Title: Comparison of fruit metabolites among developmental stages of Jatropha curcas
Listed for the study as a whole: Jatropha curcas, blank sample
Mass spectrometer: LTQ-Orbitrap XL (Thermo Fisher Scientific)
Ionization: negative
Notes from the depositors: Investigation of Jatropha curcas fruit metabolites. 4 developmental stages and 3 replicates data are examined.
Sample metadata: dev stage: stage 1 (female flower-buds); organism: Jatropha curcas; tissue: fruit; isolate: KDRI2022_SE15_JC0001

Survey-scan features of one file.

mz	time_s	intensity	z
304.112	2100	3.6e5	-
330.979	2100	3.3e5	-
394.975	2101	3.8e5	1
307.191	2103	5.7e5	1
782.343	2105	3.0e5	-
323.186	2107	3.1e5	1
503.336	2109	7.2e5	1
211.133	2109	4.2e5	1
549.341	2110	7.7e5	1
965.582	2116	2.6e5	1
877.329	2117	1.4e5	-
343.248	2124	9.7e5	1
440.927	2124	8.2e5	-
481.185	2124	5.0e5	1
393.227	2124	2.7e5	1
483.222	2124	1.7e5	1
660.396	2126	3.2e5	-
571.070	2126	2.3e5	-
325.183	2128	5.7e5	-
876.327	2128	4.1e5	-
1448.787	2128	3.4e5	-
307.191	2130	3.9e5	-
1146.687	2132	6.7e5	-
381.191	2132	3.7e5	1
309.206	2133	3.8e5	1
1180.433	2135	2.0e5	-
463.209	2137	2.3e5	1
325.201	2139	4.7e5	1
343.212	2139	1.7e5	-
281.175	2140	1.6e5	-
283.191	2149	1.6e5	-
311.185	2151	1.9e5	-
323.185	2155	5.5e5	1
545.310	2155	5.5e5	1
499.305	2155	1.6e5	1
343.248	2156	6.0e5	1
1179.430	2156	4.9e5	-
1037.639	2156	4.5e5	1
421.258	2158	1.1e6	1
223.133	2158	3.1e5	1
419.243	2158	2.2e5	-
161.960	2158	1.9e5	-
222.956	2160	5.4e5	-
164.950	2162	2.8e5	-
923.600	2169	2.7e5	-
535.343	2169	2.0e5	-
971.621	2170	6.2e5	1
351.217	2170	4.6e5	1
525.334	2172	8.9e5	1
1015.698	2172	4.6e5	1
1328.831	2172	4.3e5	1
552.353	2172	3.3e5	1
1199.691	2172	3.3e5	1
1042.718	2172	1.7e5	-
951.602	2172	1.7e5	1
603.350	2172	1.6e5	1
339.217	2174	2.5e5	1
924.603	2174	1.7e5	1
799.571	2176	5.1e5	1
797.555	2177	2.7e5	1
291.196	2179	2.9e5	1
381.191	2181	1.7e5	1
1211.728	2181	1.4e5	1
1157.621	2183	1.7e5	1
656.299	2183	1.7e5	1
527.159	2183	1.4e5	-
895.327	2184	1.1e6	1
1397.729	2184	7.9e5	1
983.556	2184	4.6e5	1
397.134	2184	3.5e5	1
738.353	2184	2.4e5	1
1109.601	2184	1.9e5	1
789.351	2184	1.7e5	-
1351.721	2184	1.4e5	-
521.274	2186	1.2e6	1
711.334	2186	8.8e5	1
581.274	2190	3.6e5	-
425.217	2193	2.7e5	1
799.423	2193	2.3e5	1
327.217	2193	2.2e5	1
1321.646	2197	1.7e5	-
219.965	2199	4.4e5	1
431.264	2199	2.4e5	1
297.076	2200	2.8e5	-
539.125	2202	3.7e5	1
251.076	2202	2.0e5	-
723.117	2202	1.4e5	1
287.047	2204	1.2e6	1
471.040	2204	9.1e5	1
993.613	2204	2.5e5	1
314.066	2204	1.5e5	-
461.217	2207	1.8e5	-
545.253	2207	1.5e5	-
1059.669	2212	3.1e5	1
531.280	2212	1.5e5	-
722.441	2214	2.9e5	-
269.131	2214	2.7e5	1
1035.624	2214	2.5e5	1
1199.729	2214	2.0e5	1
830.488	2214	1.6e5	-
765.445	2216	2.0e5	1
765.509	2217	4.7e5	1
1117.603	2217	1.8e5	-
765.437	2217	1.7e5	1
811.466	2219	2.1e5	-
811.456	2219	1.7e5	-
765.527	2219	1.7e5	1
899.508	2219	1.6e5	1
721.441	2220	1.1e6	-
175.332	2220	1.4e5	-
765.439	2222	1.8e5	1
990.453	2225	2.4e5	1
1487.858	2227	3.1e5	1
675.358	2228	2.9e5	1
879.480	2228	2.3e5	1
1024.467	2230	2.5e5	1
1075.700	2230	2.4e5	1
721.426	2230	2.4e5	-
711.335	2230	1.6e5	-
895.327	2230	1.4e5	1
327.217	2232	2.3e5	1
1023.669	2234	2.2e5	1
425.217	2234	1.8e5	-
606.284	2235	1.5e5	1
239.165	2237	2.8e5	-
481.186	2237	1.4e5	1
449.230	2241	2.1e5	-
619.420	2242	4.5e5	1
345.183	2242	4.5e5	1
781.379	2244	1.2e6	1
658.315	2244	9.6e5	1
529.175	2244	5.6e5	1
355.212	2244	4.5e5	1
291.196	2244	2.5e5	1
283.191	2244	1.9e5	-
372.202	2244	1.7e5	1
483.201	2251	1.4e5	-
540.329	2255	8.1e5	-
433.235	2258	8.0e5	-
566.345	2258	3.9e5	1
568.070	2262	1.2e6	-
570.067	2262	6.7e5	-
465.224	2262	6.6e5	1
325.201	2262	4.4e5	1
442.924	2262	3.4e5	-
877.530	2262	2.2e5	1
541.332	2262	2.0e5	-
833.356	2262	1.7e5	-
440.927	2265	7.4e5	-
394.107	2265	6.8e5	-
438.930	2265	5.7e5	-
384.078	2265	1.7e5	-
434.238	2265	1.7e5	-
264.967	2265	1.6e5	-
405.140	2267	1.9e5	1
660.396	2271	2.6e5	-
369.133	2271	1.4e5	-
949.587	2272	7.3e5	1
533.347	2272	3.0e5	1
571.070	2272	1.8e5	-
447.214	2274	5.1e5	1
164.950	2274	3.3e5	-
535.362	2274	1.9e5	1
444.971	2276	2.4e5	-
311.222	2278	9.9e5	1
293.211	2278	2.6e5	1
380.976	2278	1.9e5	-
461.217	2279	8.2e5	1
411.238	2283	2.5e5	1
658.315	2288	2.5e5	1
529.175	2288	2.0e5	-
355.212	2288	1.3e5	-
737.352	2290	8.7e5	1
197.118	2290	2.7e5	-
431.219	2290	1.7e5	-
659.393	2295	7.6e5	-
277.217	2295	1.9e5	1
1147.690	2297	2.1e5	-
572.064	2301	1.5e5	-
1146.687	2302	5.5e5	-
950.590	2304	2.0e5	-
339.199	2306	2.8e5	-
849.404	2306	1.4e5	1
474.261	2313	2.8e5	1
211.133	2313	1.4e5	-
1026.482	2315	3.4e5	1
677.374	2315	2.4e5	1
713.350	2315	1.8e5	1
1271.652	2316	3.4e5	1
1187.550	2316	2.8e5	1
897.342	2316	1.8e5	1
1423.597	2318	1.9e5	1
658.315	2318	1.5e5	-
949.587	2320	3.6e5	-
593.255	2320	2.0e5	-
541.255	2327	1.7e5	1
876.327	2328	4.3e5	-
481.256	2328	3.7e5	1
239.128	2330	2.4e5	-
1319.647	2334	2.4e5	-
1321.646	2334	1.9e5	-
947.570	2334	1.5e5	1
1145.684	2335	7.9e5	-
863.550	2335	1.8e5	1
413.253	2337	3.8e5	1
325.201	2341	4.6e5	1
307.191	2341	3.2e5	1
1450.793	2343	1.6e5	-
293.175	2348	3.0e5	1
779.363	2348	1.6e5	-
660.330	2355	7.2e5	1
531.190	2355	4.6e5	1
357.227	2355	3.1e5	1
623.451	2355	2.6e5	1
347.198	2355	2.6e5	-
463.232	2355	2.3e5	1
905.561	2357	3.3e5	1
313.238	2357	2.0e5	-
485.281	2358	6.7e5	-
723.379	2362	7.2e5	1
486.284	2364	2.2e5	1
307.191	2365	3.7e5	1
692.276	2365	3.4e5	1
379.144	2365	2.0e5	-
563.136	2367	2.3e5	1
647.327	2369	1.5e5	1
658.315	2370	8.1e5	1
529.175	2370	6.6e5	1
345.183	2370	4.6e5	1
619.420	2370	3.0e5	1
695.332	2370	1.8e5	-
240.136	2370	1.5e5	-
291.196	2372	1.4e5	-
429.248	2374	1.9e5	1
694.329	2377	8.4e5	-
325.201	2377	1.8e5	-
569.073	2379	2.8e5	-
313.237	2381	1.8e5	-
593.271	2383	8.5e5	1
222.956	2383	5.7e5	-
660.330	2383	2.7e5	1
531.190	2383	2.2e5	1
357.227	2384	1.4e5	-
761.352	2388	6.5e5	1
1448.787	2388	3.7e5	-
463.245	2388	1.9e5	1
535.326	2395	1.4e5	1
658.315	2400	1.6e5	1
1082.507	2409	1.2e6	1
925.534	2409	8.2e5	1
832.503	2409	2.0e5	1
339.199	2416	1.8e5	-
1137.652	2418	4.4e5	1
1002.482	2418	1.4e5	1
653.374	2418	1.4e5	1
502.292	2420	2.5e5	1
1313.597	2421	3.7e5	1
832.380	2423	3.1e5	1
255.232	2425	1.0e6	1
551.259	2425	1.5e5	1
483.259	2426	2.5e5	-
960.555	2429	1.1e6	1
279.232	2429	2.8e5	1
825.385	2429	2.5e5	1
953.560	2429	1.9e5	1
1000.586	2436	6.6e5	1
1011.563	2436	3.6e5	1
327.217	2436	2.4e5	1
483.259	2436	2.3e5	-
455.264	2436	1.5e5	1
483.255	2436	1.4e5	-
865.416	2438	2.4e5	1
307.191	2441	8.4e5	1
1076.627	2445	1.7e5	1
861.534	2446	4.9e5	1
277.217	2446	4.5e5	1
513.305	2446	3.9e5	1
862.414	2448	1.1e6	1
415.269	2448	7.3e5	1
549.282	2448	6.9e5	1
733.274	2448	6.4e5	1
1073.624	2448	2.6e5	1
576.301	2448	1.4e5	1
430.972	2451	1.6e5	-
494.968	2455	2.2e5	-
819.524	2455	1.8e5	1
531.191	2467	3.2e5	1
347.199	2467	1.7e5	-
660.331	2469	3.1e5	1
345.183	2472	4.2e5	1
152.996	2472	1.7e5	-
1002.482	2477	1.8e5	1
476.277	2479	7.3e5	1
431.264	2481	2.5e5	-
862.414	2484	3.1e5	1
733.274	2484	2.0e5	1
649.300	2486	7.3e5	1
431.243	2486	4.1e5	1
549.282	2486	2.5e5	1
758.343	2488	1.4e5	1
725.394	2489	1.5e5	1
761.352	2491	1.7e5	1
337.201	2493	2.3e5	1
562.313	2496	4.1e5	1
339.199	2500	2.8e5	1
649.300	2505	5.8e5	1
275.201	2505	2.9e5	-
642.320	2505	2.4e5	1
339.217	2505	1.7e5	-
577.267	2507	4.1e5	1
208.063	2507	2.3e5	-
1320.650	2507	2.0e5	-
431.243	2509	3.7e5	1
642.320	2521	1.7e5	-
490.292	2523	1.7e5	1
587.430	2523	1.7e5	-
595.269	2528	1.8e5	-
1191.581	2531	5.3e5	1
1425.612	2531	2.5e5	1
595.302	2533	2.1e5	-
309.206	2541	1.1e6	1
291.196	2541	7.3e5	1
485.274	2545	5.2e5	1
788.377	2545	1.5e5	-
553.267	2547	1.4e5	1
474.261	2548	1.1e6	1
1322.648	2556	1.4e5	-
875.324	2561	1.1e6	-
323.222	2563	1.9e5	-
817.509	2564	4.2e5	1
1449.790	2566	3.3e5	-
553.267	2573	2.0e5	1
485.274	2580	6.4e5	1
788.377	2582	1.7e5	1
878.409	2582	1.6e5	1
405.263	2594	8.5e5	1
647.284	2598	3.7e5	1
963.499	2598	1.6e5	-
291.196	2605	3.8e5	1
864.429	2605	2.8e5	1
1450.793	2610	1.6e5	-
750.535	2616	1.9e5	-
802.558	2616	1.8e5	-
595.287	2624	7.7e5	1
544.965	2624	2.3e5	-
485.274	2624	1.4e5	-
480.969	2628	1.5e5	-
927.514	2628	1.4e5	1
504.308	2632	8.0e5	1
644.336	2633	1.6e5	1
311.222	2644	5.3e5	1
293.211	2644	3.8e5	1
561.326	2644	1.6e5	1
452.277	2649	6.6e5	1
758.343	2656	4.7e5	1
152.996	2658	2.4e5	-
775.498	2658	1.4e5	1
629.203	2658	1.4e5	-
435.250	2661	1.1e6	-
339.199	2661	3.2e5	1
436.254	2667	2.5e5	-
749.531	2669	4.1e5	-
267.196	2681	1.0e6	1
713.510	2681	3.7e5	-
605.274	2684	9.7e5	1
297.152	2690	1.2e6	1
781.412	2697	3.9e5	1
505.300	2704	5.7e5	1
1098.615	2704	2.1e5	1
505.256	2706	8.2e5	1
867.432	2706	5.4e5	1
738.292	2706	3.3e5	-
504.308	2706	3.2e5	1
554.300	2706	2.8e5	-
740.289	2706	2.4e5	-
1083.660	2707	2.3e5	1
293.211	2709	3.3e5	1
1095.473	2725	1.4e5	1
789.477	2736	2.4e5	1
537.326	2739	2.3e5	1
683.464	2739	1.6e5	-
714.514	2741	1.6e5	-
1051.284	2748	1.7e5	-
769.436	2752	1.4e5	1
551.060	2759	1.7e5	-
293.211	2769	2.1e5	-
277.165	2771	2.0e5	-
497.134	2771	1.9e5	-
1261.545	2773	5.6e5	1
323.171	2773	2.9e5	-
653.185	2774	3.7e5	1
781.331	2776	7.9e5	-
1295.672	2776	2.9e5	1
652.191	2778	2.1e5	-
1073.798	2778	1.6e5	1
1383.735	2778	1.5e5	1
1045.614	2778	1.4e5	1
651.188	2783	5.7e5	-
951.508	2783	3.4e5	1
782.335	2783	1.8e5	-
